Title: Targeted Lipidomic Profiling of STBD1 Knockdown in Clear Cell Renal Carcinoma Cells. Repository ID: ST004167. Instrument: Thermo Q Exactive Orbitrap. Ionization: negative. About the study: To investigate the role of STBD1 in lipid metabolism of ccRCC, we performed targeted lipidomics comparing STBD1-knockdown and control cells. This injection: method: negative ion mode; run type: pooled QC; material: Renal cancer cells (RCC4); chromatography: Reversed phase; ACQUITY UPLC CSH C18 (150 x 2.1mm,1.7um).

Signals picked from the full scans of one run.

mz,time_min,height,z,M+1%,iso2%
578.514,8.26,1.4e5,-,-,-
730.252,8.26,1.1e5,-,-,-
734.498,8.26,8.3e4,-,-,-
986.600,8.26,7.7e4,-,-,-
249.970,8.26,5.9e4,-,-,-
902.491,8.32,9.3e4,-,-,-
239.949,8.32,6.4e4,-,-,-
239.903,8.32,5.2e4,-,-,-
255.233,8.32,2.5e4,-,-,-
980.508,8.34,1.7e5,1,60,30
1508.091,8.34,9.7e4,1,99,-
1048.495,8.34,8.9e4,1,77,-
828.507,8.34,7.2e4,-,-,-
229.874,8.34,4.8e4,-,-,-
836.503,8.34,4.3e4,-,-,-
716.523,8.37,1.8e5,-,-,-
782.496,8.37,1.5e5,1,31,-
830.495,8.37,1.3e5,-,-,-
850.484,8.37,9.5e4,-,-,-
361.163,8.37,7.8e4,-,-,-
1323.222,8.37,7.6e4,-,-,-
783.588,8.37,7.3e4,-,-,-
906.504,8.37,6.6e4,-,-,-
227.129,8.37,5.0e4,-,-,-
836.582,8.40,2.0e5,1,58,-
962.535,8.40,8.6e4,-,-,-
1452.045,8.42,7.6e4,-,-,-
883.494,8.42,6.5e4,-,-,-
873.551,8.45,1.6e5,-,-,-
988.550,8.45,8.9e4,-,-,-
662.477,8.48,1.4e5,-,-,-
313.078,8.48,9.1e4,-,-,-
694.473,8.51,1.9e5,-,-,-
648.483,8.51,1.4e5,-,-,-
843.481,8.51,1.2e5,-,-,-
248.962,8.51,7.2e4,-,-,-
786.568,8.53,1.1e5,-,-,-
316.948,8.53,1.0e5,-,-,-
797.536,8.53,8.4e4,-,-,-
242.943,8.53,8.1e4,-,-,-
953.541,8.56,7.5e4,-,-,-
834.566,8.59,1.8e5,1,57,-
1006.523,8.59,1.7e5,1,61,25
904.608,8.59,9.7e4,-,-,-
899.566,8.59,8.7e4,-,-,-
860.519,8.59,8.6e4,-,-,-
807.540,8.59,7.4e4,-,-,-
824.545,8.59,6.8e4,-,-,-
743.544,8.59,6.4e4,-,-,-
1000.505,8.59,5.4e4,-,-,-
801.552,8.59,4.8e4,-,-,-
473.306,8.59,2.7e4,-,-,-
792.532,8.61,1.7e5,1,59,47
808.511,8.61,1.4e5,1,41,-
756.480,8.61,1.4e5,-,-,-
937.583,8.61,1.1e5,-,-,-
876.500,8.61,8.2e4,-,-,-
824.467,8.61,6.2e4,-,-,-
1074.509,8.61,6.0e4,1,59,-
932.519,8.61,5.5e4,-,-,-
854.522,8.61,4.9e4,-,-,-
862.517,8.61,3.2e4,-,-,-
213.113,8.61,2.8e4,-,-,-
790.501,8.64,1.3e5,1,34,-
696.498,8.64,1.0e5,1,47,-
708.498,8.64,5.7e4,-,-,-
944.487,8.64,3.6e4,-,-,-
201.149,8.64,3.0e4,-,-,-
1023.542,8.67,1.8e5,1,48,-
911.566,8.67,1.5e5,-,-,-
742.539,8.67,8.7e4,-,-,-
822.561,8.67,8.0e4,-,-,-
821.553,8.67,7.9e4,-,-,-
770.536,8.67,6.7e4,-,-,-
874.483,8.67,6.1e4,-,-,-
752.539,8.67,6.0e4,-,-,-
917.540,8.67,5.9e4,-,-,-
860.583,8.67,5.9e4,-,-,-
1092.530,8.67,5.6e4,-,-,-
339.233,8.67,4.5e4,-,-,-
491.359,8.67,4.3e4,-,-,-
271.192,8.67,3.6e4,-,-,-
378.153,8.67,2.5e4,-,-,-
221.842,8.67,2.4e4,-,-,-
1076.638,8.69,1.7e5,1,94,30
818.546,8.69,9.3e4,1,72,58
920.632,8.69,8.6e4,-,-,-
361.163,8.69,7.2e4,-,-,-
768.556,8.69,5.9e4,-,-,-
943.554,8.69,5.1e4,-,-,-
864.574,8.69,4.4e4,-,-,-
219.845,8.69,3.8e4,-,-,-
210.949,8.69,3.1e4,-,-,-
784.549,8.69,2.3e4,-,-,-
241.946,8.69,2.0e4,-,-,-
878.508,8.69,1.9e4,-,-,-
850.484,8.72,1.5e5,-,-,-
1032.539,8.72,1.3e5,1,55,-
256.955,8.72,8.4e4,-,-,-
229.874,8.72,5.7e4,-,-,-
